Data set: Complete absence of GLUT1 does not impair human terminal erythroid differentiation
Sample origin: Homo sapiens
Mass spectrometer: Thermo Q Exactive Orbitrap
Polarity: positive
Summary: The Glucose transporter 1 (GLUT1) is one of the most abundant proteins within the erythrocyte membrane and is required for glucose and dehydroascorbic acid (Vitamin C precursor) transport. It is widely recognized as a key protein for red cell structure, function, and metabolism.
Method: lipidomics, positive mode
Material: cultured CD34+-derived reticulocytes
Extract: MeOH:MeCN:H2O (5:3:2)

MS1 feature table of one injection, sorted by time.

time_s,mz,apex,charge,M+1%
53,221.117,5.1e4,-,-
53,325.201,3.1e4,-,-
53,909.237,1.5e4,-,-
53,1058.277,1.4e4,-,-
53,968.204,1.3e4,-,-
54,285.290,1.3e5,-,-
54,467.348,8.4e4,1,29
54,1119.242,1.9e4,-,-
54,197.117,1.2e4,-,-
56,906.259,2.5e4,-,-
56,191.179,2.3e4,-,-
56,309.182,1.7e4,-,-
56,983.277,1.7e4,-,-
56,436.233,1.7e4,-,-
56,1040.245,1.6e4,-,-
56,908.257,1.5e4,-,-
57,516.353,1.6e5,-,-
57,241.086,1.6e5,-,-
57,271.227,1.2e5,1,17
57,233.054,7.0e4,-,-
57,293.209,7.0e4,-,-
57,241.026,5.5e4,-,-
57,222.055,5.3e4,-,-
57,158.013,5.3e4,-,-
57,244.103,4.0e4,-,-
57,227.106,3.1e4,-,-
57,206.078,2.9e4,-,-
57,1054.297,1.8e4,-,-
57,315.191,1.7e4,-,-
57,258.089,1.6e4,-,-
57,253.180,1.6e4,-,-
57,155.118,1.6e4,-,-
57,186.113,1.4e4,-,-
58,142.035,4.2e4,-,-
58,241.049,2.5e4,-,-
58,838.542,2.2e4,-,-
58,237.955,1.5e4,-,-
58,157.005,1.5e4,-,-
58,239.127,1.3e4,-,-
59,669.458,1.4e5,-,-
61,647.445,1.8e5,-,-
61,270.316,5.8e4,-,-
61,202.092,5.5e4,-,-
61,183.062,2.9e4,-,-
61,1176.210,2.4e4,-,-
61,776.230,2.0e4,-,-
61,203.076,1.5e4,-,-
62,352.224,5.0e4,-,-
63,267.280,1.3e5,-,-
63,234.052,1.3e5,-,-
63,467.348,7.4e4,-,-
63,253.216,4.2e4,-,-
63,265.216,3.0e4,-,-
63,249.063,3.0e4,-,-
63,236.237,2.0e4,-,-
63,177.981,1.6e4,-,-
63,174.031,1.6e4,-,-
63,221.124,1.5e4,-,-
63,283.227,1.4e4,-,-
65,231.039,5.9e4,-,-
65,167.048,4.1e4,-,-
65,199.039,3.1e4,-,-
65,704.211,2.2e4,-,-
65,170.154,2.0e4,-,-
65,217.195,1.9e4,-,-
65,202.129,1.5e4,-,-
65,142.086,1.4e4,-,-
66,471.340,1.8e5,-,-
66,297.082,1.2e5,-,-
66,675.418,1.0e5,2,72
66,719.444,5.4e4,-,-
66,225.043,4.6e4,-,-
66,299.062,4.1e4,-,-
66,235.206,4.0e4,-,-
66,200.023,3.7e4,-,-
66,224.063,3.3e4,-,-
66,250.061,3.0e4,-,-
66,233.034,2.0e4,-,-
66,187.144,1.5e4,-,-
67,140.002,1.6e5,-,-
67,170.252,1.5e5,-,-
67,212.237,1.1e5,-,-
67,237.112,8.0e4,-,-
67,257.233,7.7e4,-,-
67,161.066,3.7e4,-,-
67,278.179,3.7e4,-,-
67,259.169,2.5e4,-,-
67,186.149,2.3e4,-,-
67,232.037,2.1e4,-,-
67,445.120,2.1e4,-,-
67,281.174,2.0e4,-,-
67,156.102,1.9e4,-,-
67,211.169,1.8e4,-,-
67,283.175,1.7e4,-,-
67,248.238,1.7e4,-,-
67,143.981,1.6e4,-,-
67,155.118,1.6e4,-,-
67,327.009,1.5e4,-,-
69,631.392,1.7e5,2,84
69,128.107,4.5e4,-,-
